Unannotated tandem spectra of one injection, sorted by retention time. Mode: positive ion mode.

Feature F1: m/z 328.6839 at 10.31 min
<peaks>
95.0843 36%
120.0803 23%
165.0639 15%
170.0471 18%
194.1087 16%
196.0841 22%
196.1035 18%
198.1258 16%
209.0576 17%
236.0940 16%
239.1117 19%
247.1261 17%
248.1452 16%
256.1326 19%
265.1433 16%
270.1701 16%
275.1318 17%
282.1441 30%
283.1709 18%
290.1680 19%
299.1725 16%
303.6717 40%
312.6754 49%
313.1770 19%
313.6904 20%
321.6786 100%
322.1837 39%
325.2710 17%
</peaks>

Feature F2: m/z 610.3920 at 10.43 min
<peaks>
175.0338 1%
469.3156 1%
483.3271 1%
580.3828 2%
582.3939 2%
583.4037 1%
608.3784 22%
608.4617 1%
610.3922 100%
</peaks>

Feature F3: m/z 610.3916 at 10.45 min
<peaks>
175.0339 1%
469.3147 1%
580.3850 1%
582.3980 2%
583.3943 1%
608.3790 12%
610.3924 100%
</peaks>

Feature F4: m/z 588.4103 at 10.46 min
<peaks>
122.0955 40%
141.1011 21%
185.1636 45%
199.1805 29%
213.1599 74%
227.1751 56%
228.1791 7%
235.1798 38%
253.2284 13%
261.1590 8%
263.1747 100%
264.1779 9%
281.2224 23%
309.2362 12%
326.2435 38%
327.2458 7%
362.2434 15%
376.2590 55%
377.2622 12%
430.3052 9%
439.3291 8%
447.3296 14%
461.3493 8%
475.3287 25%
476.3278 8%
489.3420 18%
560.4182 21%
588.4102 25%
</peaks>

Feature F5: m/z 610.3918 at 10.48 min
<peaks>
242.1981 1%
307.1869 1%
325.2031 1%
330.0395 1%
343.2177 1%
398.2301 1%
414.0653 1%
467.2930 1%
474.2698 1%
580.3854 1%
582.3922 1%
583.4077 1%
600.2685 1%
606.8809 1%
608.3773 18%
608.4316 1%
610.3922 100%
</peaks>

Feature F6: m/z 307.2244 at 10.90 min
<peaks>
105.0681 32%
112.9894 9%
123.0218 11%
129.0571 10%
131.0007 12%
136.9293 18%
137.0080 11%
140.0225 15%
154.9392 10%
156.8851 10%
156.9768 12%
161.9624 10%
166.1689 9%
167.1096 14%
167.9969 15%
175.0360 14%
196.0759 15%
205.0154 10%
208.9970 10%
211.0318 11%
231.8793 12%
242.0476 10%
264.1697 10%
304.1938 13%
304.2624 10%
305.1571 20%
305.2027 14%
307.2241 100%
</peaks>

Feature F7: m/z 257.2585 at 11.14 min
<peaks>
101.9474 12%
104.0079 12%
106.0357 10%
113.9630 12%
117.0718 9%
117.9594 19%
119.9527 16%
130.0696 12%
133.9683 12%
143.0831 9%
149.0737 13%
154.0600 12%
156.0823 16%
159.0736 9%
160.0049 10%
166.0643 19%
167.0717 59%
177.0661 11%
179.1389 12%
181.0744 10%
182.0841 10%
183.0928 33%
194.0797 14%
200.2397 36%
213.0881 10%
215.0712 9%
234.9057 10%
257.2587 100%
</peaks>

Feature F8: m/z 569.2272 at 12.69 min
<peaks>
95.0830 2%
102.0632 1%
119.0876 3%
128.0740 1%
158.9644 3%
171.0813 1%
175.0320 5%
184.8935 2%
226.9509 2%
252.8781 2%
269.0819 1%
289.9747 1%
350.2440 1%
361.2880 1%
383.1192 1%
389.8791 1%
417.8222 1%
421.7716 2%
427.2525 2%
456.3037 1%
483.0709 1%
489.1313 1%
491.0489 1%
500.0729 1%
526.5748 1%
565.2662 2%
567.2372 1%
569.2281 100%
</peaks>

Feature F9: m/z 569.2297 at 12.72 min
<peaks>
96.0857 2%
109.1034 2%
119.0814 1%
120.0890 1%
135.0813 2%
175.0355 3%
190.9019 2%
217.0548 1%
221.0520 2%
221.1367 3%
226.9552 2%
251.0823 1%
279.0857 2%
283.0333 1%
286.8718 2%
311.2882 2%
313.1503 1%
316.1839 2%
341.9774 2%
389.1644 2%
401.1552 2%
415.9112 2%
436.9262 2%
439.0493 2%
483.9391 2%
485.5383 2%
545.6210 3%
569.2314 100%
</peaks>

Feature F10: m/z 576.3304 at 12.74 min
<peaks>
111.0432 3%
117.0699 1%
119.0845 100%
120.0877 9%
129.0539 2%
133.0644 12%
134.0677 1%
135.0798 4%
177.0912 1%
199.1113 1%
217.1224 1%
235.1475 1%
263.1277 15%
264.1324 3%
307.1195 2%
397.2021 3%
411.1795 2%
531.2709 9%
532.2786 2%
</peaks>

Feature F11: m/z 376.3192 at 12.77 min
<peaks>
116.9713 8%
116.9848 9%
126.9661 13%
131.0023 7%
139.9977 5%
152.9934 5%
157.0155 4%
158.9947 8%
161.0947 5%
170.9957 12%
173.0111 18%
174.9886 4%
175.0343 4%
181.0268 5%
184.9861 8%
185.0118 4%
189.0026 4%
199.0001 6%
203.1390 8%
219.1751 7%
295.1389 5%
299.1515 14%
317.1579 6%
335.1760 5%
349.6707 14%
350.1719 17%
350.6721 6%
376.3192 100%
</peaks>

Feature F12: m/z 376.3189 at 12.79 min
<peaks>
116.9721 6%
154.9995 4%
158.9974 4%
169.0031 3%
170.9686 4%
170.9921 4%
173.0082 4%
174.9887 4%
175.0348 4%
184.9868 4%
185.0089 4%
186.1040 3%
199.0014 5%
199.0232 9%
203.1440 3%
219.1726 3%
227.0620 5%
253.0665 3%
272.0459 4%
295.1340 4%
297.1361 3%
298.1534 3%
299.1509 8%
317.1656 4%
349.6677 12%
350.6697 7%
350.7054 4%
376.3183 100%
</peaks>

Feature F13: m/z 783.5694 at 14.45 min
<peaks>
301.1411 5%
393.2971 100%
394.3005 22%
395.3047 3%
413.2661 55%
414.2693 11%
415.2729 2%
</peaks>

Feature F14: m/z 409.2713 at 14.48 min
<peaks>
97.0615 2%
113.0941 2%
130.1647 3%
133.0933 2%
140.0665 2%
153.1255 2%
155.0180 2%
158.9610 3%
171.0052 14%
172.0112 2%
174.0905 2%
175.0351 9%
179.0886 2%
184.8907 5%
189.0156 23%
190.0138 2%
205.1611 2%
208.0309 2%
237.0788 2%
300.3227 2%
301.1405 100%
302.1439 9%
319.1512 2%
367.3000 2%
405.3377 2%
406.2527 6%
406.3468 2%
407.2557 2%
</peaks>

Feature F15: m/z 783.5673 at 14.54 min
<peaks>
107.9655 2%
175.0343 5%
281.1730 2%
301.1406 4%
311.0092 3%
393.2538 1%
393.2974 100%
394.3000 23%
395.3036 4%
413.2657 57%
413.3307 2%
414.2691 8%
415.2716 3%
441.2961 1%
442.2989 1%
</peaks>

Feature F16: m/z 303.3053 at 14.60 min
<peaks>
105.0689 20%
106.0647 17%
107.0829 36%
109.0987 13%
115.0536 19%
121.1038 15%
162.9076 22%
168.0835 13%
175.0334 18%
180.0809 100%
181.0823 31%
193.0867 20%
198.0918 16%
206.0789 22%
211.0699 15%
212.2340 17%
225.1443 14%
244.1140 16%
263.1499 15%
263.2696 19%
270.1233 20%
275.0912 16%
276.1816 15%
285.1388 81%
286.1427 42%
287.1388 16%
300.1761 16%
300.2641 26%
</peaks>

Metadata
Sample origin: Photorhabdus or Xenorhabdus
MS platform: impact
Preparation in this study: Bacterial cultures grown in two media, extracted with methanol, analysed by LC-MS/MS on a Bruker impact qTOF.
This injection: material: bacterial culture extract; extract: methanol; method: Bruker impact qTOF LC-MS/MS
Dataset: PhotoXeno Thai screen
